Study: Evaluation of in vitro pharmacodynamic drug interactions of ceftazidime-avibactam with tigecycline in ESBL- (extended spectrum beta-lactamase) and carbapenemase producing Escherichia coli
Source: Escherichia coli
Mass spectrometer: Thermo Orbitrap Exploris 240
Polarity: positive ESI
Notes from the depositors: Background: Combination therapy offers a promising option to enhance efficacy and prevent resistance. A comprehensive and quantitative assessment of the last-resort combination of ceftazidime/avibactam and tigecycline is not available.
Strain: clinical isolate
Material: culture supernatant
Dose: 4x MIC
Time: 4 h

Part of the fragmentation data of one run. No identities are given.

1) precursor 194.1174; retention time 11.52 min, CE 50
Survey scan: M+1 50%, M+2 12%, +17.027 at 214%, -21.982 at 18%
45.393 374
57.640 410
72.435 410
95.258 449
96.741 437
127.028 441
135.045 999
194.118 523

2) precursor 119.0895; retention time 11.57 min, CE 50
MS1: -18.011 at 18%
41.407 781
53.903 818
91.054 855
111.238 999

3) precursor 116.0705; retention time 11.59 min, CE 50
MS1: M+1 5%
70.065 999
116.071 188

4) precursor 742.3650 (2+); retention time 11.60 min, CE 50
228.353 464
228.424 999
228.449 541
398.377 457
433.931 491
705.757 539
932.319 502

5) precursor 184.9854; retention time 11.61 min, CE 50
46.083 783
58.066 884
68.667 985
76.765 836
86.096 825
87.346 900
89.806 903
91.771 769
107.364 999
107.936 869

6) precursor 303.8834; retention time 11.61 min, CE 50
58.065 432
91.054 999
212.237 248

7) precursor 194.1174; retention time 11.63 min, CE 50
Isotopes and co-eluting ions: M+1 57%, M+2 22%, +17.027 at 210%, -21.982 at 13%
43.717 310
44.593 326
46.190 343
56.651 359
81.632 345
85.372 351
135.045 999

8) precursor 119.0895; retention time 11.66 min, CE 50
43.970 868
59.908 775
73.084 999
75.885 874
119.089 817

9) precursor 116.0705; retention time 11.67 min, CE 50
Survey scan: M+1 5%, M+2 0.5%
70.065 999
116.071 211

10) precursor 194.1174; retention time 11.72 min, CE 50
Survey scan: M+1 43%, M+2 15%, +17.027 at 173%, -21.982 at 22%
58.065 448
135.044 999
153.917 254
188.780 300
194.117 293

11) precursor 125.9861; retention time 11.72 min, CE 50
40.882 812
63.185 877
71.912 846
74.497 949
84.960 999
115.527 971
122.463 815

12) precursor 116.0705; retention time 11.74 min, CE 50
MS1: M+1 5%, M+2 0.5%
70.065 999
116.071 205

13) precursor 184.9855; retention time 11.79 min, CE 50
44.204 999
46.089 948
63.670 727

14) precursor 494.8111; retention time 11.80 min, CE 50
80.651 894
116.396 999
178.139 840
201.523 895

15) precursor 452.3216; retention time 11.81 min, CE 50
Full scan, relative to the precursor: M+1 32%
83.924 944
89.059 999
122.161 793
207.069 776
221.045 775

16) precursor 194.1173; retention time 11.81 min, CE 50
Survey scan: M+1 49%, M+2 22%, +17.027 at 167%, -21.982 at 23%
48.126 305
58.066 314
135.044 999
151.496 268
164.309 309
174.672 286
194.117 396

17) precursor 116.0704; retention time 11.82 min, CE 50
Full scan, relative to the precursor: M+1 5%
70.065 999
116.071 200

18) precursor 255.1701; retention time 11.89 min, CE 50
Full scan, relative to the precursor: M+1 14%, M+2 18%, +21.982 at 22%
62.208 261
73.251 257
73.659 252
86.096 430
93.681 283
105.271 247
115.228 274
228.412 999

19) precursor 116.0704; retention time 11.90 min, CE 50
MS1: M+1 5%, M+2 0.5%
70.065 999
116.070 210

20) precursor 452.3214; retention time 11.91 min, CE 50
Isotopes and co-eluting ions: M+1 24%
52.516 58
66.333 57
66.662 53
66.915 56
75.773 54
114.819 56
203.142 53
228.406 999
228.438 341
262.605 57
351.505 65
361.727 56
409.620 58

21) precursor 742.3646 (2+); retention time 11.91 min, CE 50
173.064 373
228.427 999
347.155 390
462.396 423
700.616 393
950.244 479
1124.180 427
1330.234 420

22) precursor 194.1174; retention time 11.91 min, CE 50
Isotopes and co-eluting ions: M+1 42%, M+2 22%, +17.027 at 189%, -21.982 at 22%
58.065 611
74.072 352
79.084 376
135.044 999

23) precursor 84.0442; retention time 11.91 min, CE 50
56.049 999
84.044 559

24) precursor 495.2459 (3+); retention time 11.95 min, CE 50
228.412 999
980.707 296

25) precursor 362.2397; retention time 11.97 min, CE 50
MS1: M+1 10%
80.034 189
84.081 999
98.985 246
129.102 597

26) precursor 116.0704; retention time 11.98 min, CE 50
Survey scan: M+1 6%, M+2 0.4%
70.065 999
116.071 216

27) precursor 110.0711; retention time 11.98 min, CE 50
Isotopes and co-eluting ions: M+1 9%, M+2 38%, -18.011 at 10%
82.090 151
83.024 132
83.060 486
93.045 479
105.039 153
110.071 999

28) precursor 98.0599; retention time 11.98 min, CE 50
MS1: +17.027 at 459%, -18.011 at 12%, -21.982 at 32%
70.065 999
98.060 413

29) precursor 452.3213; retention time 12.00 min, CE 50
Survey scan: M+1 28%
57.569 588
60.811 593
72.910 547
89.060 861
104.755 672
110.827 587
163.132 645
208.545 596
228.401 671
228.425 999

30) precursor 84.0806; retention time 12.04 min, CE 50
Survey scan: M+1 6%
56.049 220
84.081 999

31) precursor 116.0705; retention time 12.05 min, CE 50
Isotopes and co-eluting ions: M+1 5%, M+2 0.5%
70.065 999
116.071 205

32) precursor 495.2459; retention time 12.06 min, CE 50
58.253 257
60.062 252
228.416 999
356.151 264

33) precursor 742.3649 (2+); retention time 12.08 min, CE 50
228.418 999
249.983 182
429.003 167
518.268 181
879.741 203
976.111 196
1366.697 288

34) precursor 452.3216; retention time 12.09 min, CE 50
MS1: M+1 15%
81.023 184
82.198 189
129.200 194
228.400 656
228.432 999
260.713 227
386.891 203

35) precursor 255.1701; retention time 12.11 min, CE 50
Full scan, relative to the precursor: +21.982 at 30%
51.365 156
71.271 155
84.372 168
86.096 270
131.285 201
228.417 999
248.405 157

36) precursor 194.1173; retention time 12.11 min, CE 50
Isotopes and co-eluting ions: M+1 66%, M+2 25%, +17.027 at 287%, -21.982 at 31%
58.065 660
125.869 543
135.044 999
194.116 623

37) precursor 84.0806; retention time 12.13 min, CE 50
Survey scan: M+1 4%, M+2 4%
56.049 294
84.081 999

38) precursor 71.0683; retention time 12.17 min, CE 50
40.815 87
42.732 75
51.352 82
68.007 69
71.068 999

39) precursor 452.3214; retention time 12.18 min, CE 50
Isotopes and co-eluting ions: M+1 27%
57.802 282
120.879 283
228.421 999
243.925 290

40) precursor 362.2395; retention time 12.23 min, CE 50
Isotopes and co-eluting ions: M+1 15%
84.081 999
129.103 807
155.021 110
211.795 114

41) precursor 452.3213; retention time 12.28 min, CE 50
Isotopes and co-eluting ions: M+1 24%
204.731 168
228.425 999
321.772 175
376.799 165

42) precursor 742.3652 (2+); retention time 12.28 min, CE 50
164.625 82
228.394 106
228.425 999
315.451 68
799.113 73
1226.492 79

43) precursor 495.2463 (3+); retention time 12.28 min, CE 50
189.960 825
208.624 834
1185.775 940
1309.927 999
1338.486 876

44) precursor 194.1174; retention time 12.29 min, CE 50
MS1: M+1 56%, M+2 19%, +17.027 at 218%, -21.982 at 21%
47.032 304
58.065 426
107.049 420
135.044 999
194.117 504

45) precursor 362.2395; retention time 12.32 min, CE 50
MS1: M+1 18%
60.028 137
84.081 999
129.103 722
131.271 132
228.428 653

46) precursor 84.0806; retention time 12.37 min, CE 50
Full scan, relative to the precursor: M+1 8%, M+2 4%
56.049 245
84.081 999

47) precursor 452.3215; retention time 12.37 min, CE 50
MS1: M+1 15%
208.396 124
228.417 999
400.471 144

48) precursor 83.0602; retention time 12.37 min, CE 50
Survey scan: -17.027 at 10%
42.034 112
83.060 999

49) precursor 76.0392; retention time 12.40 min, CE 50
50.269 999
58.065 895
67.503 832

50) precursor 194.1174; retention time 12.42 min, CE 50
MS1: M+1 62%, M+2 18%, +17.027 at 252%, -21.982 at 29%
99.970 314
107.048 377
135.044 999
148.111 344

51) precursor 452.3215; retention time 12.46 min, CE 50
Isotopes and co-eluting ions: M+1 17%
156.001 194
191.107 205
228.401 862
228.433 999
280.784 217

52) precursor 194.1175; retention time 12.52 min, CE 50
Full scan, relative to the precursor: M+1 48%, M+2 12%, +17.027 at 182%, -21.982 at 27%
72.007 503
135.044 999
178.924 411
192.000 425

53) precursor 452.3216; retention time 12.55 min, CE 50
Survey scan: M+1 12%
59.317 340
83.557 280
98.227 320
111.570 382
119.955 305
122.252 311
228.421 999
254.360 350
333.142 314

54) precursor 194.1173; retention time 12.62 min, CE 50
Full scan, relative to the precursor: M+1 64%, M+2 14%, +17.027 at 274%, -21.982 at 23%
46.245 291
47.078 281
61.161 288
77.815 323
102.314 308
105.990 307
120.453 315
135.044 999

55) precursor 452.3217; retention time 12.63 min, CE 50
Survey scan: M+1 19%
63.291 296
72.996 321
115.516 305
198.904 305
228.400 664
228.432 999

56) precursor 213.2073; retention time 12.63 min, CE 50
58.065 957
72.081 438
84.080 634
85.076 698
86.096 666
112.112 999
116.038 343
186.007 344

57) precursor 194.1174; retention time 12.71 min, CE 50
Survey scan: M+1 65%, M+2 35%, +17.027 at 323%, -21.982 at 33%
107.050 471
135.044 999
151.938 447

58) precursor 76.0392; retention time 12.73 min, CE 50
59.068 999

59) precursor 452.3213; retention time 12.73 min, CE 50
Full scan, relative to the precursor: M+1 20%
68.506 439
76.361 475
133.775 434
133.895 375
179.907 376
228.423 999
278.627 429

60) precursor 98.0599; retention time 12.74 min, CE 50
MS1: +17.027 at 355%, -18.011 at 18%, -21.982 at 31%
70.065 999
98.060 470
